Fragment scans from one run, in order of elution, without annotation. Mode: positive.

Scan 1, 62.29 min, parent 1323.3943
DOMINANT [> 50 %]:
429.030 430.110 431.071 1261.225
MAJOR [15–50 %]:
341.030 355.156 371.258 447.103 503.189 504.072
MINOR [4–15 %]:
281.117 282.030 326.001 342.043 356.041 357.115 372.178 412.941 445.111 505.203 577.645 891.354

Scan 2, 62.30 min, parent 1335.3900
DOMINANT [> 50 %]:
899.289 991.071

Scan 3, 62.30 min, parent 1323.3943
DOMINANT [> 50 %]:
429.069 430.092 503.060 1260.305
MAJOR [15–50 %]:
282.022 341.052 355.088 356.129 371.183 444.691 504.180
MINOR [4–15 %]:
265.065 266.060 281.025 296.047 297.046 342.015 415.000 593.249 836.730 1258.609 1259.316

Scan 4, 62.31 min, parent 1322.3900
DOMINANT [> 50 %]:
355.111 429.120 503.181 1259.340
MAJOR [15–50 %]:
341.029 445.153
MINOR [4–15 %]:
281.190 281.830 325.111 368.229 371.132 415.100 519.153 577.292 598.537 633.781 651.226 740.794 1119.658 1243.379 1257.326 1260.588

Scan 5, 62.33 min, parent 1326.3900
DOMINANT [> 50 %]:
356.103 1263.438
MAJOR [15–50 %]:
281.930 283.225 342.129 355.152 357.125 358.108 359.011 371.188 374.264 429.204 430.191 431.213 504.172 505.237 506.293 1230.019 1246.026 1262.427 1267.922 1308.486

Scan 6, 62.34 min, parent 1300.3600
DOMINANT [> 50 %]:
1297.080
MAJOR [15–50 %]:
90.883 107.081 114.141 140.995 242.950 293.313 313.100 399.055 446.292 462.763 502.473 814.206 848.385 913.416 1063.629 1142.547 1152.282 1168.622 1188.631 1262.719 1263.187

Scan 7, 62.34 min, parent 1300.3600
DOMINANT [> 50 %]:
1264.840 1265.508
MAJOR [15–50 %]:
298.289 1025.625

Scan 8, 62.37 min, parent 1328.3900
DOMINANT [> 50 %]:
357.129 358.037 431.140 432.070 1264.560 1265.351
MAJOR [15–50 %]:
341.252 344.079 355.143 356.096 418.048 430.141 504.161 505.267 508.221 729.653 1026.705 1284.391 1311.318
MINOR [4–15 %]:
325.042 446.287 481.555

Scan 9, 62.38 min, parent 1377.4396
DOMINANT [> 50 %]:
379.116 1012.889 1173.858 1347.534
MAJOR [15–50 %]:
995.827 1333.897 1358.021

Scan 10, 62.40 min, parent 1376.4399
DOMINANT [> 50 %]:
1317.124 1340.637
MAJOR [15–50 %]:
1172.912 1331.066

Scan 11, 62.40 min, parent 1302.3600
DOMINANT [> 50 %]:
1267.488

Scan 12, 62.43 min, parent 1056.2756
DOMINANT [> 50 %]:
355.071 371.085 445.137
MAJOR [15–50 %]:
267.013 281.084 341.034 429.125 519.249
MINOR [4–15 %]:
250.936 265.272 297.149 325.089 429.986 503.207 1038.205
TRACE [≤ 4 %]:
222.962 249.056 267.870 269.061 359.115 415.160 1038.848

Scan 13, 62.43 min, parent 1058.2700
DOMINANT [> 50 %]:
281.003 355.035 356.021 371.130 445.136
MAJOR [15–50 %]:
251.007 267.024 281.969 283.081 326.978 341.061 342.013 343.103 357.148 372.069 373.135 429.093 430.108 431.152 446.139 447.195 521.223

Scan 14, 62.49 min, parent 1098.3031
DOMINANT [> 50 %]:
1081.010
MAJOR [15–50 %]:
447.326 477.468 492.564 565.700 605.523 615.706 676.630 685.585 784.786 787.777 853.775 862.399 932.623 967.026 1021.756 1039.026 1040.187 1043.547 1063.665 1073.481
MINOR [4–15 %]:
843.802

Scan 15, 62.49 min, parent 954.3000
DOMINANT [> 50 %]:
237.079
MAJOR [15–50 %]:
238.080 239.076
MINOR [4–15 %]:
104.980 117.958 123.854 133.007 223.062 264.861 358.234 378.299 483.249 490.010 544.418 675.620 749.756 780.420
TRACE [≤ 4 %]:
111.118 165.848 258.154 333.825 855.589

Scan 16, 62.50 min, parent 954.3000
DOMINANT [> 50 %]:
905.330
MINOR [4–15 %]:
237.022 904.622
TRACE [≤ 4 %]:
238.147 239.092 683.216

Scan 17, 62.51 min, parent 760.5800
DOMINANT [> 50 %]:
183.984 280.992 505.111
MAJOR [15–50 %]:
281.985 282.984 429.053 430.076 431.075 503.117 504.142
MINOR [4–15 %]:
221.012 340.960 341.984 342.985 355.046 356.064 357.068 415.025 417.042 619.650 743.042
TRACE [≤ 4 %]:
299.027

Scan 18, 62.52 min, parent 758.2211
DOMINANT [> 50 %]:
149.045 281.051 299.062 359.029 415.037
MAJOR [15–50 %]:
167.055 184.073 221.084 225.043 239.095 285.010 341.018 344.977 355.070 429.089
MINOR [4–15 %]:
147.066 326.966 475.004
TRACE [≤ 4 %]:
223.064 295.103 400.985 503.107

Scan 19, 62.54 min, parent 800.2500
DOMINANT [> 50 %]:
184.047 659.667
MAJOR [15–50 %]:
781.745
MINOR [4–15 %]:
185.039 658.673 740.634 741.578 757.601 782.836
TRACE [≤ 4 %]:
756.670

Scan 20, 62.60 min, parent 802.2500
DOMINANT [> 50 %]:
184.004 660.638 759.562
MAJOR [15–50 %]:
661.602
MINOR [4–15 %]:
185.033 371.096 639.800 659.694 678.690 679.544 742.641 743.525 758.752 783.729 784.755
TRACE [≤ 4 %]:
355.084 414.293 442.460 509.356 677.638

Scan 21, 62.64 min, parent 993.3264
DOMINANT [> 50 %]:
975.941
MAJOR [15–50 %]:
811.871 869.608 932.829 933.771 974.846 976.955
MINOR [4–15 %]:
389.404 493.593 601.696 631.393 708.847 809.880 837.099 879.741 897.874 905.992 917.705 935.730 946.885 950.197 957.729

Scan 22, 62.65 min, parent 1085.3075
DOMINANT [> 50 %]:
280.918 282.039 341.020 341.979 355.043 429.139 446.178 447.204 839.662 1027.583 1042.128 1051.150 1055.075 1069.069 1069.729 1078.016
MAJOR [15–50 %]:
268.147 327.202 371.158 491.524 843.038 1038.118

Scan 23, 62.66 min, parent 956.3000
DOMINANT [> 50 %]:
899.457 900.459
MAJOR [15–50 %]:
843.393 844.397
MINOR [4–15 %]:
787.333 788.335 823.426 824.430

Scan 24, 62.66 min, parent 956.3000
DOMINANT [> 50 %]:
899.552 900.542
MAJOR [15–50 %]:
907.304
TRACE [≤ 4 %]:
787.452 788.476 843.656 844.555 901.643 906.629 938.036

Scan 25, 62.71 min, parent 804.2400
DOMINANT [> 50 %]:
184.029 420.315 761.615
MAJOR [15–50 %]:
385.262 744.715 745.580 760.643 786.655
MINOR [4–15 %]:
184.991 605.731 619.686 662.902 663.605 679.700 680.746 681.724 743.903 769.384 785.814
TRACE [≤ 4 %]:
421.248 621.580 759.710

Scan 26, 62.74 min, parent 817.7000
DOMINANT [> 50 %]:
184.055
MAJOR [15–50 %]:
185.035
MINOR [4–15 %]:
186.008 758.685 798.814 799.774
TRACE [≤ 4 %]:
757.731 774.655

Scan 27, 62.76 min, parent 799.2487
DOMINANT [> 50 %]:
184.020
MAJOR [15–50 %]:
739.770 781.603
MINOR [4–15 %]:
264.286 266.274 616.639 618.093 618.791 657.567 658.685 740.738 755.664 756.671
TRACE [≤ 4 %]:
185.034 529.331 613.743 614.668 620.512 634.751 635.794 636.781

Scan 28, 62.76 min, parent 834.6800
DOMINANT [> 50 %]:
776.663
MINOR [4–15 %]:
446.381 649.607 652.714 774.673 775.661
TRACE [≤ 4 %]:
777.639

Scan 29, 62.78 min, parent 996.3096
DOMINANT [> 50 %]:
355.081 371.110 429.179 445.166
MAJOR [15–50 %]:
266.999 281.205 341.100 503.145 519.199 813.647 834.786 933.993 977.944 979.035
MINOR [4–15 %]:
251.043 324.961 801.584 815.189 854.042 936.094 936.816 937.640

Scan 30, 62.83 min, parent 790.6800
DOMINANT [> 50 %]:
183.991
MAJOR [15–50 %]:
184.977 605.583
MINOR [4–15 %]:
186.000 649.576 772.730
TRACE [≤ 4 %]:
747.606 790.672

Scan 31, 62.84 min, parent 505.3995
DOMINANT [> 50 %]:
282.999 487.411
MAJOR [15–50 %]:
281.088 281.997 417.078 460.347 488.357
MINOR [4–15 %]:
123.045 209.052 221.115 223.031 269.208 301.075 341.111 343.006 375.414 445.442 447.320 459.505 469.546 489.204 496.935

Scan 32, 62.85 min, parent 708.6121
DOMINANT [> 50 %]:
495.266 551.328 607.391
MAJOR [15–50 %]:
184.073
MINOR [4–15 %]:
185.077 186.078 409.324 410.335 439.202 663.456
TRACE [≤ 4 %]:
95.086 407.316 408.318 603.527

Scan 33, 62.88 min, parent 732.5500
DOMINANT [> 50 %]:
184.021 364.255
MAJOR [15–50 %]:
369.399 392.306 420.361 591.640 714.660
MINOR [4–15 %]:
313.274 341.422 365.248 393.305
TRACE [≤ 4 %]:
340.383 366.291 394.311 715.576

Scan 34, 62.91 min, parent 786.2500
DOMINANT [> 50 %]:
184.037 726.589
MAJOR [15–50 %]:
390.314 391.331 644.827 727.598 767.682
MINOR [4–15 %]:
184.957 395.420 396.470 447.434 601.632 602.539 645.711 725.667 768.763
TRACE [≤ 4 %]:
392.358 418.360 419.426 429.141 446.432

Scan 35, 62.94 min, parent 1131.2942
DOMINANT [> 50 %]:
340.974 355.014 371.047 445.117
MAJOR [15–50 %]:
266.930 281.031 327.003 341.949 343.024 356.100 357.050 372.185 373.133 429.054 430.107 431.136 446.176 447.143 503.183 519.075
MINOR [4–15 %]:
250.980 521.200

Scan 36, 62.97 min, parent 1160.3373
DOMINANT [> 50 %]:
355.140 1112.307
MAJOR [15–50 %]:
341.130 356.103 429.072 430.099 503.246 1111.139 1126.437
MINOR [4–15 %]:
266.993 281.091 282.075 326.024 327.067 371.177 445.113 446.253 504.188 576.909 652.275 999.053 1125.727

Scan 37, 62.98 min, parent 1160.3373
DOMINANT [> 50 %]:
355.012 429.091 1111.368
MAJOR [15–50 %]:
281.069 340.931 503.130 1110.439 1125.342
MINOR [4–15 %]:
266.959 324.996 327.035 371.096 445.159 577.106 651.218 998.911 1142.459
TRACE [≤ 4 %]:
430.019 873.136 1094.532 1100.130 1124.160

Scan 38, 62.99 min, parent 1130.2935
DOMINANT [> 50 %]:
355.064 356.084 371.121 429.148 445.160
MAJOR [15–50 %]:
267.021 281.034 324.993 341.018 342.004 372.085 430.154 446.137
MINOR [4–15 %]:
250.919 268.045 325.948 327.014 504.286 519.266 520.297 1095.951 1113.234

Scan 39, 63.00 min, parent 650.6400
DOMINANT [> 50 %]:
650.649
MAJOR [15–50 %]:
184.073 264.269 265.272
MINOR [4–15 %]:
100.112 112.147 127.909 192.822 239.799 284.295 329.879 341.239 456.097 538.282 575.833 578.221

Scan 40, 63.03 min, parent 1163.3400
DOMINANT [> 50 %]:
1114.197
MAJOR [15–50 %]:
354.993 430.075 431.118 1128.418
MINOR [4–15 %]:
281.088 340.955 342.074 342.967 356.013 357.110 372.043 373.015 374.198 429.181 432.144 503.112 504.340 505.020 506.179 522.364 1112.467

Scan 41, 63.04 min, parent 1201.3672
DOMINANT [> 50 %]:
924.868 1141.913
MAJOR [15–50 %]:
484.202 503.227 741.683 797.889 1061.259 1072.298 1091.203 1139.289 1142.688 1144.109 1154.035 1171.397 1185.582
MINOR [4–15 %]:
429.164 493.248 505.129 863.157 1038.246 1042.269 1053.087

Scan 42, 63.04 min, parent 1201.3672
DOMINANT [> 50 %]:
1183.101
MAJOR [15–50 %]:
369.213 439.276 503.095 596.375 605.619 629.867 795.169 807.618 872.856 897.706 1030.953 1069.935 1073.816 1125.165 1144.273 1156.083
MINOR [4–15 %]:
794.121 824.832 916.766 1052.247 1053.856

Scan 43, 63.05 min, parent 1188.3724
DOMINANT [> 50 %]:
355.082 429.122 430.141 1112.281 1126.436
MAJOR [15–50 %]:
281.006 341.135 342.033 356.081 371.181 503.174 504.174
MINOR [4–15 %]:
251.051 282.123 295.111 325.033 445.187 446.156 520.146 577.522 651.410 1110.741

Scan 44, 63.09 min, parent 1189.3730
DOMINANT [> 50 %]:
355.098 356.127 357.162 429.153 430.112 1114.266 1128.487
MAJOR [15–50 %]:
281.097 341.090 342.068 343.143 371.158 372.085 431.216 432.250 503.196 504.127 505.133 506.199 1113.032
MINOR [4–15 %]:
281.962 445.223

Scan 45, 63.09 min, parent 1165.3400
DOMINANT [> 50 %]:
1116.325
MAJOR [15–50 %]:
357.069 430.100 431.119 432.111 1115.268 1130.329
MINOR [4–15 %]:
269.044 280.979 343.072 355.134 356.146 357.992 374.213 429.097 433.182 434.250 504.252 505.161 506.144 507.145 580.325

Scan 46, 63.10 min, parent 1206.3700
DOMINANT [> 50 %]:
455.430 741.809 769.790 810.874 905.057 1020.871 1104.589 1123.949 1146.216 1146.921 1148.088 1155.979 1189.389
MAJOR [15–50 %]:
354.921 492.214 552.462 557.578 702.567 998.558 1016.293 1059.062 1114.122

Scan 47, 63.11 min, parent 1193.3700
DOMINANT [> 50 %]:
430.178 431.178 432.170 1116.355 1130.303
MAJOR [15–50 %]:
343.091 355.126 356.114 357.104 358.049 359.202 371.164 372.167 373.171 429.150 505.190 506.118 1115.426 1175.390 1176.072
MINOR [4–15 %]:
341.216 1147.324

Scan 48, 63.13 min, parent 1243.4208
DOMINANT [> 50 %]:
836.076 1226.181
MAJOR [15–50 %]:
517.551 599.551 827.024 831.743 845.698 858.979 878.780 934.116 945.879 1080.172 1100.377 1150.468
MINOR [4–15 %]:
497.262 736.293 757.744 968.107 1065.153 1129.082 1227.146

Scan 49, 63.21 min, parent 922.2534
DOMINANT [> 50 %]:
237.054
MAJOR [15–50 %]:
311.154
MINOR [4–15 %]:
207.056 281.126 341.118 355.127 371.139 385.189 429.216 445.161 459.183 533.179 607.224 863.640 903.901 904.890
TRACE [≤ 4 %]:
237.866 503.143 519.196 837.815 862.706

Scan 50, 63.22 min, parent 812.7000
DOMINANT [> 50 %]:
627.597 753.698 794.743
MAJOR [15–50 %]:
184.034 671.720 752.723 754.714 795.782
MINOR [4–15 %]:
185.071 629.646 632.716 670.956
TRACE [≤ 4 %]:
208.012 605.725 628.539 731.733 751.589

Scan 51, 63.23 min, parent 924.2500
DOMINANT [> 50 %]:
237.022
MAJOR [15–50 %]:
238.148 239.032 311.175 906.286
MINOR [4–15 %]:
207.039 208.049 312.122 313.086 355.146 356.113 371.187 373.123 429.192 431.236 445.217 446.334 447.237 460.216 534.231 535.223 865.743

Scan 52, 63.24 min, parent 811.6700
DOMINANT [> 50 %]:
751.687 752.619
MAJOR [15–50 %]:
183.970 670.695
MINOR [4–15 %]:
750.701
TRACE [≤ 4 %]:
627.705 628.608 669.675 753.387 793.717

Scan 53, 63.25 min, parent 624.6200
DOMINANT [> 50 %]:
606.692
MINOR [4–15 %]:
337.349 338.303 561.625 568.433 579.555 606.019 607.581
TRACE [≤ 4 %]:
221.161 283.292 295.013 297.317 439.378 536.072 537.009 543.592 588.709

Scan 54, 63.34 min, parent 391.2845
DOMINANT [> 50 %]:
149.008 279.163
MAJOR [15–50 %]:
113.099 167.002 261.016
MINOR [4–15 %]:
294.315 373.327
TRACE [≤ 4 %]:
233.216 293.315

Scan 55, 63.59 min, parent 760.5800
DOMINANT [> 50 %]:
184.026 619.646
MINOR [4–15 %]:
281.027 392.277 393.268 394.269 421.345 505.121 742.671
TRACE [≤ 4 %]:
283.022 364.366 365.328 368.386 503.159 504.142 620.269

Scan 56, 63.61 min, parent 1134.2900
DOMINANT [> 50 %]:
341.989 343.009 355.087 356.075 357.102 371.037 372.164 373.117 430.144 431.183 445.177 446.327 447.108
MAJOR [15–50 %]:
267.017 269.012 280.997 341.066 374.083 375.226 428.962 432.097 448.165

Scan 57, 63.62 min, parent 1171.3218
DOMINANT [> 50 %]:
1153.914
MAJOR [15–50 %]:
596.919 622.659 635.661 697.188 759.053 788.842 822.558 874.784 883.170 898.042 953.808 971.795 997.869 1010.888 1023.051 1055.880 1066.873 1087.759 1090.955 1095.649 1130.703

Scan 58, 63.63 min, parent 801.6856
DOMINANT [> 50 %]:
184.015
MAJOR [15–50 %]:
783.673
MINOR [4–15 %]:
660.651
TRACE [≤ 4 %]:
801.690

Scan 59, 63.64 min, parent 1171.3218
DOMINANT [> 50 %]:
1153.259
MAJOR [15–50 %]:
565.943 775.562 808.517 810.793 825.613 830.637 835.736 836.799 838.699 911.377 924.157 1136.762 1154.210
MINOR [4–15 %]:
633.904 715.869 837.930 920.045 998.974 1022.931 1062.200 1125.935

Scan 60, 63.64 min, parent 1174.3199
DOMINANT [> 50 %]:
1012.942 1058.818 1155.977 1157.097
MAJOR [15–50 %]:
342.972 355.124 429.079 474.909 548.391 565.428 574.547 602.336 741.433 764.620 801.934 809.748 843.781 885.887 1059.859 1097.181 1139.123 1139.982

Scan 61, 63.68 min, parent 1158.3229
DOMINANT [> 50 %]:
341.112 355.130 371.162 429.049 445.179 996.928 1140.215
MAJOR [15–50 %]:
266.994 281.182 519.206 810.044 836.011 998.605 1026.046 1081.240 1097.794 1139.534 1141.062
MINOR [4–15 %]:
535.554 756.774 874.304 1122.104

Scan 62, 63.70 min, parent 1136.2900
DOMINANT [> 50 %]:
135.030 157.159 193.934 244.814 578.837 625.717 695.749 714.401 763.506 961.890

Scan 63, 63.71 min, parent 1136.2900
DOMINANT [> 50 %]:
356.078 357.058 373.103 431.223
MAJOR [15–50 %]:
269.060 327.049 342.124 342.966 343.993 355.103 358.104 359.177 371.165 372.179 374.082 375.135 429.042 446.151 447.153 448.149 449.222 1117.963

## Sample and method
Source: Mus musculus
Acquired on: LTQ Orbitrap Velos
Method: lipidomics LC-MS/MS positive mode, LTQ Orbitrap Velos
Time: 4 days
Material: lung
Data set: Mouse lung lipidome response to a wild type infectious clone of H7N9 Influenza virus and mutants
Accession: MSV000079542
